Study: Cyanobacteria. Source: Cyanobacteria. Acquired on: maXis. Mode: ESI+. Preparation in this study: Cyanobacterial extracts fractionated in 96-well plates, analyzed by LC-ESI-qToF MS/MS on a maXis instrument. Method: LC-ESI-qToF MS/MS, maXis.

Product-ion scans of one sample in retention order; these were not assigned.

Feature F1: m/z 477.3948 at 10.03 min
145.1004  3955, 195.0991  4285, 210.1817  5166, 226.9462  4175, 228.2636  3186, 329.2448  4175, 353.3057  5605, 367.3162  6484, 381.7260  4285, 383.3727  4065, 421.3938  4175, 457.3844  3076, 460.3706  3845, 474.4148  4065, 475.1129  4065, 475.3237  10000, 475.3805  2637, 475.4297  4504, 477.3949  7690.

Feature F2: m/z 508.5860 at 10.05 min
177.1109  373, 190.9760  345, 211.1336  421, 226.9458  383, 271.3256  411, 272.2608  507, 276.1597  517, 284.3425  421, 308.2927  345, 311.2281  364, 329.1978  402, 371.1493  354, 373.1986  440, 373.2215  986, 373.7242  469, 395.2356  536, 420.4708  431, 431.3182  402, 441.1492  354, 467.3454  345, 469.1922  364, 471.0911  354, 491.2249  354, 499.3394  402, 505.3158  335, 505.3941  316, 505.4331  402, 508.5804  10000.

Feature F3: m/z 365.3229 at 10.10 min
95.0831  704, 97.0317  653, 125.1368  842, 137.1358  756, 142.0783  1100, 143.0769  636, 155.0860  1117, 156.0945  704, 157.1003  4141, 158.1037  1581, 159.1178  2302, 161.0594  636, 165.1645  636, 171.1312  670, 182.1263  790, 184.8946  876, 193.1995  756, 217.1187  704, 226.9610  515, 228.9657  636, 252.8690  670, 266.0084  911, 295.2556  602, 312.2651  636, 324.3554  807, 363.2350  670, 363.3203  790, 365.3189  10000.

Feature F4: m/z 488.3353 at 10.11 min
163.1119  589, 187.0633  744, 191.1798  635, 193.0225  620, 216.9222  651, 219.1735  558, 226.9524  589, 237.0161  574, 237.1478  682, 276.1500  837, 279.2777  837, 287.9114  744, 307.1897  574, 318.7913  574, 351.1953  651, 352.7973  682, 367.3290  605, 442.3586  574, 446.3022  667, 447.2668  620, 448.3396  589, 449.2462  651, 449.3516  667, 451.3706  667, 462.3331  775, 485.3701  667, 486.5167  682, 488.3360  10000.

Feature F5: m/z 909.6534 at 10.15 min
137.1312  493, 213.1282  469, 226.9509  1350, 235.1049  528, 294.9366  528, 301.1879  575, 362.9255  646, 385.2184  563, 466.5391  681, 486.3104  493, 495.5697  786, 499.9026  716, 522.5974  1572, 523.2291  693, 566.8856  552, 567.4158  540, 607.3808  469, 612.2072  505, 634.8769  1279, 637.8815  481, 741.1037  481, 770.8608  798, 859.3118  540, 859.7320  516, 905.5211  669, 906.6893  763, 907.6176  798, 909.6454  10000.

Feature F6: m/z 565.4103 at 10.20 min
90.9769  429, 158.9650  1011, 166.0427  496, 226.9504  2405, 252.8811  458, 294.9359  792, 301.1804  468, 307.7579  525, 314.2794  458, 362.9259  1803, 363.9108  458, 368.3218  439, 415.2708  449, 430.9127  1078, 450.3961  630, 495.4138  592, 498.5209  449, 517.4819  668, 532.3682  630, 532.8589  487, 546.4990  496, 547.5085  506, 562.3717  1040, 562.4134  668, 563.3403  496, 563.3788  744, 563.8801  525, 565.4059  10000.

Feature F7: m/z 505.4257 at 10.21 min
161.1298  1383, 162.9997  1153, 184.8877  2998, 225.0490  1066, 230.1896  1210, 256.2950  1009, 284.3356  1412, 367.3119  1729, 368.3170  1095, 381.3095  1095, 388.8651  1210, 389.3262  1009, 419.2428  1153, 430.3800  1182, 441.7510  1643, 443.3127  1153, 446.3729  1326, 464.3157  1153, 465.3224  1095, 467.3915  1210, 474.2841  1066, 499.3700  1009, 503.3254  1874, 503.4070  1095, 503.8365  1066, 505.4201  10000.

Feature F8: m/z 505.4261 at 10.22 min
135.1132  280, 139.1076  274, 156.8962  348, 184.8856  497, 193.1469  261, 251.2432  286, 270.2484  336, 271.3193  323, 297.0641  261, 320.8660  305, 352.9019  242, 367.3170  603, 413.3635  267, 434.3371  286, 444.2988  274, 448.4491  280, 456.8629  242, 461.7512  311, 465.3419  255, 467.2762  261, 475.3127  323, 484.3986  267, 499.8603  311, 502.3492  255, 503.3100  274, 503.3563  473, 503.4098  609, 505.4238  10000.

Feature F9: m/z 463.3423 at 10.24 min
94.0669  10000, 127.0364  7894, 155.0519  7720, 165.1210  8068, 197.1450  6841, 214.2658  8594, 223.1663  7014, 242.2860  7367, 243.9324  6667, 291.2984  7193, 305.0689  6488, 337.1576  6140, 337.3696  8947, 363.2929  7193, 377.3756  6314, 393.3192  7541, 403.3051  7193, 418.3312  6140, 442.8401  8773, 445.3224  4737, 447.3894  6140, 448.3943  7720, 460.2384  7541, 460.7851  8947, 461.3749  6314, 461.4109  6140.

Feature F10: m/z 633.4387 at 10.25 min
146.1138  741, 158.9612  2257, 173.0631  652, 191.0282  706, 194.1216  900, 205.0642  723, 215.0645  652, 224.8939  811, 226.9517  2134, 262.2398  652, 321.1702  1411, 322.1633  759, 362.9254  2292, 377.1935  652, 378.2417  829, 388.8397  670, 413.2740  670, 430.9132  2311, 443.2417  723, 486.2439  706, 503.2462  917, 547.3530  970, 566.4449  900, 630.4506  793, 630.7726  741, 631.3576  1199, 631.4404  1305, 633.4304  10000.

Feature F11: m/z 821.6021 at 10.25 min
158.9676  804, 179.0683  721, 184.8917  1526, 194.1243  825, 226.9535  742, 243.9395  701, 301.2117  804, 305.1415  866, 367.3171  1052, 413.2723  1031, 429.2419  763, 429.2909  721, 453.3044  825, 477.3929  969, 483.2553  907, 519.2359  742, 532.6872  763, 551.2433  742, 566.8808  721, 567.4496  784, 596.4374  825, 620.4480  742, 690.7432  763, 769.7936  763, 786.5551  784, 806.4617  763, 819.5431  515, 821.5923  10000.

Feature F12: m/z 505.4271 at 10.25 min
137.0914  2866, 151.0335  2549, 158.9732  3694, 172.1975  3057, 184.8917  2357, 198.9906  2357, 256.3068  2292, 261.1613  2612, 284.2955  2292, 306.2063  2612, 320.8601  1656, 380.2689  3057, 414.8007  3184, 458.3270  2229, 465.3397  2166, 467.3401  4268, 472.4699  3184, 473.4438  2292, 477.2581  2803, 503.2607  2484, 503.3392  3567, 505.4230  10000.

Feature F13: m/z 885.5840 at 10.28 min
158.9698  126, 174.0986  129, 294.9413  134, 301.1375  119, 349.1237  122, 413.2644  2235, 414.2686  948, 415.2754  194, 466.7932  108, 473.1227  138, 473.3912  112, 493.2685  126, 493.4153  108, 494.5641  3530, 495.1046  180, 495.1911  131, 495.2999  10000, 495.5101  115, 495.5644  1604, 496.3030  3762, 496.5733  272, 497.3019  443, 498.2960  134, 498.3919  110, 513.3128  171, 536.3229  187, 821.5903  131, 885.5858  511.

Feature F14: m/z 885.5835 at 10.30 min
109.0599  210, 151.0066  170, 158.9621  400, 226.9509  210, 301.1382  303, 302.1424  178, 352.0945  210, 362.8300  198, 413.2654  2795, 414.2667  817, 415.2732  271, 418.2658  198, 446.8654  202, 491.2734  178, 494.5640  4834, 494.8930  202, 495.2991  10000, 495.5660  1512, 496.3011  2091, 496.5735  376, 497.3062  429, 498.3033  174, 498.8935  206, 526.3991  174, 614.5233  198, 643.3566  214, 843.5728  190, 885.5728  587.

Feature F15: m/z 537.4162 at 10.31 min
123.1210  325, 137.1310  298, 155.0815  291, 182.1067  278, 183.0695  433, 195.1212  311, 200.1632  278, 224.9686  379, 225.0701  291, 249.2548  278, 265.2718  318, 295.2759  298, 303.2671  325, 388.8594  311, 402.8053  467, 461.7722  305, 468.2917  386, 471.7912  366, 489.1186  305, 495.3004  6572, 495.3603  623, 496.3049  2559, 496.3907  440, 497.3027  413, 514.2097  291, 514.4715  298, 535.4091  663, 537.4106  10000.

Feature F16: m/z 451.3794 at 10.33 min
120.0944  308, 171.0086  352, 221.1340  308, 226.2090  414, 241.1857  308, 257.2997  352, 271.2107  308, 302.7992  334, 312.3384  387, 338.3452  361, 381.3018  343, 413.2652  1600, 413.3392  317, 413.3831  308, 414.2729  563, 448.3254  361, 449.3452  299, 451.3738  10000.

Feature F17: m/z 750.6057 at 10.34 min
124.1190  410, 130.0781  456, 133.1009  447, 171.0138  475, 287.3102  420, 301.1400  1515, 302.1443  611, 303.1491  502, 311.1612  420, 409.2506  447, 413.2651  10000, 414.2679  3530, 415.2735  575, 416.3668  410, 475.2816  420, 511.2723  2664, 512.0048  410, 512.2703  1368, 645.2052  438, 693.3400  547, 709.3770  410, 710.3721  493, 710.4132  475, 711.3856  529, 735.5701  429, 747.4833  2007, 748.4062  420, 748.4879  1478.

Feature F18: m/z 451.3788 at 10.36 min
117.1095  478, 184.9752  435, 187.0381  478, 240.2342  391, 244.9398  381, 256.2627  804, 282.9775  468, 296.3089  424, 313.3376  391, 315.2571  544, 322.1393  402, 335.2224  424, 338.3427  870, 381.3348  359, 413.2598  1500, 413.3117  500, 414.2568  413, 431.3791  413, 449.2066  674, 449.3424  468, 451.3745  10000.

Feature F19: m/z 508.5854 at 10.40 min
139.1100  239, 148.9277  246, 171.2041  246, 179.0765  302, 184.8946  271, 202.1874  233, 242.2908  258, 251.1249  246, 254.2793  353, 256.3026  473, 270.3140  220, 271.3180  233, 287.1756  258, 346.7782  359, 363.7862  258, 407.3320  239, 438.2699  239, 473.4054  239, 492.4523  410, 505.4178  208, 505.5230  284, 506.3656  208, 506.5856  246, 506.8484  239, 508.5804  10000.

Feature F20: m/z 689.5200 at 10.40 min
206.8754  497, 217.1069  631, 219.0733  668, 237.0436  558, 260.2424  486, 261.1256  510, 277.1596  522, 294.9376  486, 296.2071  534, 297.1567  704, 341.3072  570, 342.3044  546, 357.2034  522, 360.3199  995, 372.2931  486, 420.9019  801, 503.3371  619, 540.8865  510, 566.3366  510, 619.5220  607, 667.6164  497, 685.5602  534, 686.4454  1068, 686.5402  510, 687.4246  959, 687.4632  886, 687.5081  631, 689.5138  10000.

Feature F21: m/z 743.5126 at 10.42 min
228.1473  219, 235.1262  231, 260.8882  242, 302.2527  253, 319.1645  214, 355.2239  214, 394.2869  236, 405.3341  225, 406.2924  214, 407.3281  214, 415.2027  242, 422.3670  236, 426.8496  332, 430.9261  225, 443.2675  304, 449.2757  259, 466.5623  214, 472.9060  247, 502.1859  214, 511.2711  2969, 512.2664  512, 533.4139  231, 631.3817  518, 637.4493  236, 740.5860  225, 740.6649  259, 741.4894  630, 743.5050  10000.

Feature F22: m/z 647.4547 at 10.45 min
158.9599  1477, 179.1113  776, 195.1049  720, 220.9451  890, 223.0922  909, 226.9541  1742, 226.9757  1118, 235.1386  909, 294.9310  739, 305.0518  776, 305.2325  757, 311.9383  720, 312.3254  1837, 314.2725  966, 327.3376  852, 335.1822  5835, 336.1815  1989, 366.3915  814, 373.2003  795, 391.2132  1989, 392.2269  757, 443.3139  776, 443.3516  985, 526.8567  833, 619.4037  757, 644.5533  833, 645.4901  7046, 647.4464  10000.

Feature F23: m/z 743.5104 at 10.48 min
149.0006  927, 172.1168  948, 200.9574  786, 217.1275  887, 228.1293  1129, 282.3127  826, 315.1911  806, 320.8593  1271, 369.1585  806, 381.3306  2479, 390.2976  867, 405.3382  786, 435.1672  988, 444.8781  847, 451.2311  847, 467.3709  826, 493.2638  867, 503.3909  786, 505.4203  806, 511.2686  5928, 512.2682  1069, 537.7760  867, 553.3724  806, 615.4618  1190, 631.3889  1371, 739.6470  826, 741.4791  1814, 743.5055  10000.

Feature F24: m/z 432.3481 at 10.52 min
65.8876  526, 141.0110  616, 141.0937  676, 151.1072  691, 158.9654  601, 175.0934  751, 191.1139  691, 226.9516  3137, 228.9564  721, 232.1724  571, 236.8141  660, 249.1861  676, 279.2813  586, 294.9437  856, 337.1653  616, 362.9216  630, 368.3142  646, 370.7015  841, 391.2855  586, 398.7697  781, 429.2754  630, 429.3356  571, 430.4969  540, 432.3466  10000.

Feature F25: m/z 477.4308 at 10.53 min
124.0838  1780, 140.9614  1895, 155.9952  1364, 173.1189  1515, 176.9391  1477, 226.7727  1364, 238.9322  1704, 256.3116  1553, 286.2795  1477, 377.6970  1439, 413.2641  1477, 437.3510  1895, 441.7816  1591, 461.4823  1818, 474.2992  1023, 474.3634  1515, 474.4669  1212, 474.8107  1288, 475.1137  2122, 475.3250  1742, 475.4637  2122, 477.4308  10000.

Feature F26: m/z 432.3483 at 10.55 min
132.9883  768, 146.1184  827, 156.1041  689, 158.9633  1516, 184.8878  1614, 188.1069  768, 189.0471  1142, 226.9513  3857, 227.9541  689, 228.9561  886, 253.8759  866, 320.8614  807, 329.2840  709, 389.3084  807, 414.3829  807, 417.3377  827, 429.3209  728, 432.3437  10000.

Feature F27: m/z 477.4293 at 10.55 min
128.9568  2944, 139.1097  2556, 157.0156  2500, 242.2779  2888, 244.0532  2556, 303.2563  2167, 308.8552  2333, 323.1765  2444, 435.2243  2167, 437.2737  2444, 437.3362  1945, 459.4138  1945, 474.3108  1611, 474.4636  1555, 475.0968  1888, 475.3152  3555, 475.3351  1666, 475.3457  4221, 475.4647  1500, 475.5070  1945, 477.4319  10000.

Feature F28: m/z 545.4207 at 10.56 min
95.0828  1099, 112.0502  875, 158.9744  1323, 192.0996  1031, 208.1364  875, 225.0220  897, 226.9518  897, 242.9289  807, 264.2772  852, 267.1224  1121, 293.2986  964, 294.1377  1166, 305.1517  897, 320.1588  919, 321.3222  829, 354.3308  875, 360.3127  964, 362.9356  919, 363.2785  829, 395.9199  1256, 430.9085  1121, 439.3822  1367, 478.4387  829, 498.1476  964, 510.3395  829, 525.3578  1031, 543.3865  1121, 545.4175  10000.

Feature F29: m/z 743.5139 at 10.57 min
175.1532  144, 176.0763  126, 211.1418  123, 226.9522  135, 263.1425  155, 276.1591  141, 304.1995  108, 417.2682  114, 419.2994  123, 420.8985  114, 423.2373  126, 470.1099  108, 490.4124  120, 493.2418  111, 494.5775  173, 511.2702  925, 524.6049  117, 535.1098  111, 575.3652  135, 589.0758  108, 605.3677  167, 606.3650  363, 606.8934  123, 641.4988  117, 725.4890  182, 735.8118  126, 741.3049  129, 743.5057  10000.

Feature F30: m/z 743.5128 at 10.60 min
121.0714  121, 226.9499  170, 227.1801  84, 232.1052  99, 334.2437  103, 403.2208  82, 438.2335  82, 446.3144  91, 511.2690  392, 523.6082  80, 545.3800  161, 546.3945  90, 587.3394  86, 587.5275  90, 604.4407  82, 605.3682  205, 606.3674  187, 621.1921  88, 673.6359  99, 675.4193  82, 675.6417  90, 715.5687  84, 720.8545  90, 725.5091  147, 734.9283  84, 741.4484  101, 741.4944  183, 743.5060  10000.

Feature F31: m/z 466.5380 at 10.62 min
96.0811  105, 145.1003  103, 158.9679  94, 193.1965  90, 198.1941  90, 200.9580  90, 226.9469  151, 229.2064  120, 242.2847  162, 251.2697  96, 284.8159  92, 330.6980  92, 337.0804  94, 368.3210  193, 400.2469  109, 401.0773  123, 413.3792  90, 460.0159  123, 463.3033  94, 463.3744  368, 464.4066  155, 466.5347  10000.

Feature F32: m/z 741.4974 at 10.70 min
97.0689  508, 145.0883  562, 150.0153  508, 162.1472  628, 226.9460  562, 231.0906  562, 247.1257  682, 252.8783  548, 371.1531  495, 381.3177  575, 463.3389  602, 467.3360  602, 475.3037  495, 511.3163  548, 515.4516  535, 517.0977  548, 549.2687  535, 593.3503  588, 603.3745  842, 622.5024  588, 678.4382  655, 715.5714  508, 720.7423  548, 737.4727  628, 738.4989  495, 739.4914  709, 739.6609  722, 741.4879  10000.

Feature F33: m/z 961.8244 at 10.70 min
158.9621  445, 218.9170  445, 226.9531  781, 270.2449  3059, 271.2444  651, 272.1590  531, 397.3315  477, 477.0061  445, 492.4014  10000, 493.4070  5312, 494.4073  1638, 494.5684  3503, 495.5648  1150, 496.5716  900, 497.5931  477, 500.2827  716, 516.2336  499, 522.5961  510, 552.2768  466, 553.4608  477, 556.7714  477, 597.2789  477, 635.2446  510, 638.5093  456, 674.3283  456, 827.5275  456, 940.2273  575, 959.5742  575.

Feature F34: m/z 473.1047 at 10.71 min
107.1046  514, 119.0867  321, 172.1128  418, 199.1648  345, 226.2146  361, 226.2361  506, 226.9521  418, 227.2002  932, 228.2076  426, 242.2109  329, 270.2422  10000, 271.2466  2754, 272.2456  619, 273.3292  329, 288.2547  1261, 289.2533  626, 298.2751  940, 316.2906  594, 360.3228  514, 361.3378  554, 397.3593  345, 446.4238  394, 452.4178  530, 470.4189  1671, 471.1032  819, 471.3257  1213, 471.4185  1172, 473.1033  1076.

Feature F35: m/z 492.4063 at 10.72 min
123.0880  52, 226.2173  59, 242.2134  294, 242.2814  150, 270.2427  2607, 271.2453  723, 272.2520  97, 298.2728  182, 326.3041  53, 357.2010  56, 453.7903  87, 489.3447  70, 489.3756  54, 489.8135  53, 492.4031  10000.

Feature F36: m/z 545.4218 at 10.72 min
157.0483  156, 178.9939  172, 190.9019  168, 207.0930  161, 225.1628  168, 232.1418  164, 243.9393  181, 277.1431  168, 293.1332  393, 305.1518  201, 320.1608  172, 333.1562  172, 341.0204  233, 347.2088  201, 399.3140  164, 419.2744  369, 420.2784  301, 421.2796  161, 421.3163  205, 479.3175  213, 479.3935  168, 481.2498  168, 496.5374  168, 506.3512  181, 511.3257  181, 543.3993  634, 543.6647  164, 545.4165  10000.

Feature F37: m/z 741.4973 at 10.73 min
84.0539  802, 159.0827  535, 184.8946  668, 205.0901  628, 226.9546  1042, 256.1776  508, 264.2681  495, 270.2349  548, 298.3140  521, 321.1659  495, 378.1377  641, 383.0143  842, 393.2087  562, 406.2883  495, 408.2845  508, 417.2288  521, 430.9160  668, 437.1456  495, 453.1821  641, 500.3321  548, 517.1026  575, 629.4444  548, 698.4495  508, 733.8016  521, 737.4940  655, 737.6183  508, 739.4795  909, 741.4889  10000.

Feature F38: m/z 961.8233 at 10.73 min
107.0840  622, 226.9475  1290, 247.1134  683, 259.1423  698, 270.2416  1669, 320.8720  637, 362.9243  1108, 365.2035  789, 413.2542  728, 430.9053  1154, 477.3630  683, 478.2592  683, 492.4023  10000, 492.5053  1320, 492.5652  743, 493.4047  4067, 494.4109  956, 494.5623  4446, 495.5591  1305, 495.5997  1229, 496.6039  728, 540.8865  683, 568.9114  728, 702.8749  774, 771.8667  683, 773.7313  804, 887.6395  820, 893.5256  820.

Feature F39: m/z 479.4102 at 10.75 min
129.0564  170, 141.0933  150, 177.0869  147, 196.7704  166, 203.1249  144, 205.0783  127, 219.9192  137, 225.1356  144, 236.1340  166, 242.2946  179, 250.9384  144, 256.2985  219, 336.1929  157, 344.8789  124, 369.7852  147, 409.3342  137, 419.4078  160, 431.9215  157, 433.4906  150, 436.3754  130, 441.2955  189, 476.4198  127, 477.2013  140, 477.2970  124, 477.3329  186, 477.4282  453, 477.8015  130, 479.4067  10000.

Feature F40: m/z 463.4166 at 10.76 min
147.1162  1536, 158.9581  1228, 226.9519  5176, 242.2904  1536, 270.3264  1974, 345.3152  2018, 395.2234  1754, 398.2442  1666, 402.1660  1666, 413.3182  1578, 415.7618  1974, 418.3631  2280, 424.3564  2018, 431.3798  1754, 461.2987  1886, 461.3595  2150, 463.4138  10000.

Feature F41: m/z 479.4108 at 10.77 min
185.0566  601, 202.8952  807, 207.8752  665, 228.2671  570, 255.2827  665, 278.3101  570, 285.1617  601, 441.2949  443, 464.4786  649, 465.5215  681, 476.0715  728, 476.3407  585, 476.4122  759, 477.3513  585, 477.4281  1456, 477.9015  823, 479.4038  10000.

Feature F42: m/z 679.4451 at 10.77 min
155.0739  1058, 158.9669  1265, 172.1112  1011, 242.2780  873, 242.9219  873, 262.1171  966, 263.1335  897, 288.1236  1058, 291.1688  1241, 339.2726  873, 366.9088  1104, 384.2455  873, 404.9028  942, 408.2315  1127, 417.8990  1218, 423.1891  2137, 424.2334  1265, 466.5366  1655, 493.6623  920, 497.4371  1080, 542.4233  851, 548.7178  920, 649.7375  989, 665.4775  1011, 675.4391  1149, 676.4275  897, 677.4911  5703, 679.4350  10000.

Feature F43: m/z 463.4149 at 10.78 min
144.0902  3926, 158.9639  7554, 199.0972  3333, 226.9501  8076, 228.9041  2148, 242.2822  5483, 264.2676  3408, 271.3090  3333, 337.8333  3037, 368.0534  2888, 372.3654  3555, 396.3319  2888, 406.3557  2742, 425.3286  2815, 430.9003  3110, 460.8056  3110, 461.2848  3481, 461.3467  2742, 461.4125  3333, 463.4095  10000.

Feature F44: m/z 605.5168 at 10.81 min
163.1115  603, 200.9549  603, 202.0653  574, 212.1902  531, 226.9458  545, 235.1989  560, 266.1019  516, 283.0816  617, 288.9992  588, 302.2347  1019, 303.1523  660, 325.2262  732, 326.8758  516, 368.3091  574, 446.3281  560, 460.3313  545, 471.3842  531, 472.8978  660, 488.3391  545, 508.5649  574, 522.0464  760, 556.2963  603, 586.4759  516, 602.4633  961, 603.4089  1937, 603.4655  703, 603.5170  1377, 605.5103  10000.

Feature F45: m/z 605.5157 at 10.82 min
90.9769  1069, 128.9500  869, 146.1208  980, 158.9619  1091, 184.8892  1113, 220.8379  824, 226.9548  1202, 236.1736  958, 240.0679  1047, 267.1223  869, 308.9950  891, 333.8139  869, 337.3286  1581, 347.2094  824, 412.2990  891, 430.9034  847, 450.3763  936, 460.4253  980, 476.2537  1047, 480.2581  980, 485.2564  1225, 499.4854  847, 557.5645  936, 586.5574  869, 602.4695  1492, 603.4069  2339, 603.4569  2450, 605.5101  10000.

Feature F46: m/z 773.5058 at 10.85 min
192.9587  895, 195.0739  895, 197.0945  800, 226.9509  2932, 243.9380  838, 257.1945  991, 284.1948  1028, 307.8384  800, 321.1263  819, 330.1589  857, 430.9197  2457, 437.2034  876, 441.3056  1676, 474.3061  1047, 476.3716  819, 493.2914  876, 495.5715  857, 498.8950  1466, 501.3649  762, 511.2686  7925, 512.2819  2076, 513.2676  1028, 522.5982  762, 618.5458  857, 636.9762  1047, 641.4345  762, 770.5378  1086, 773.4970  10000.

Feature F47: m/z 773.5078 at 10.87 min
129.0925  1144, 158.9635  942, 188.1479  986, 226.9510  4685, 263.1235  1031, 305.1796  919, 318.9790  1144, 359.7199  942, 404.9327  1076, 430.9130  1816, 434.3736  919, 445.2760  964, 447.3447  1233, 481.2358  964, 491.8951  942, 493.2745  919, 511.2685  10000, 512.2726  3386, 522.6031  1009, 535.4650  919, 566.7146  919, 566.8870  1031, 581.3680  1009, 634.8606  1323, 690.6119  986, 708.4811  1009, 770.8412  1211, 773.5003  7197.

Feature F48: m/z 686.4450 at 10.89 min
151.0358  1507, 176.1003  1716, 180.1004  1758, 197.1223  1507, 209.1369  2177, 226.9500  2721, 286.3123  1758, 336.7624  1465, 353.1892  1716, 368.3093  1716, 372.3347  1758, 440.5136  1800, 448.9879  1967, 501.1952  1549, 555.2362  1507, 583.2460  2051, 585.2376  2889, 590.4056  2889, 601.2410  1465, 609.2155  1507, 616.5063  1674, 620.5120  1674, 639.3992  1633, 682.5603  1423, 683.4382  2219, 684.4467  2637, 684.6132  1423, 686.4398  10000.

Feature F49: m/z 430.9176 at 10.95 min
89.0903  598, 138.0577  509, 158.9660  1229, 165.0900  509, 172.1321  665, 184.8834  476, 226.9506  10000, 227.9541  432, 228.9568  310, 252.8776  332, 254.2884  476, 292.9648  410, 294.9371  476, 295.0123  410, 297.2213  509, 298.1898  509, 320.8586  532, 354.0912  498, 360.3431  465, 368.2979  388, 401.3163  388, 403.3003  410, 426.8364  399, 428.2947  764, 429.2677  864, 429.3259  1284.

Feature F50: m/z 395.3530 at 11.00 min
56.9001  417, 97.1044  545, 137.1313  510, 149.1296  464, 158.9626  846, 159.1181  464, 160.1340  568, 167.1453  626, 169.1066  522, 179.9915  591, 183.2127  498, 191.9017  406, 199.1709  406, 225.1512  498, 226.9499  522, 238.1760  475, 252.8693  417, 258.0992  417, 269.2615  429, 284.2895  406, 284.8099  429, 346.7917  417, 352.8065  707, 393.0514  545, 393.2103  1530, 393.2684  510, 393.3567  568, 395.3499  10000.

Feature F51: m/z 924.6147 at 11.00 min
110.0350  1003, 158.9647  866, 226.9514  2420, 264.9321  1003, 265.1330  826, 266.0639  807, 361.2440  925, 430.9229  964, 473.1766  826, 494.5638  2459, 496.5584  807, 501.9279  807, 540.9197  826, 543.4547  846, 611.4080  1830, 611.4793  964, 657.4688  807, 709.7788  964, 809.4952  3424, 810.5029  3680, 811.5171  1141, 855.3268  826, 877.5677  1141, 922.0099  5924, 922.0919  886, 922.6783  886, 923.0204  964, 924.6124  10000.
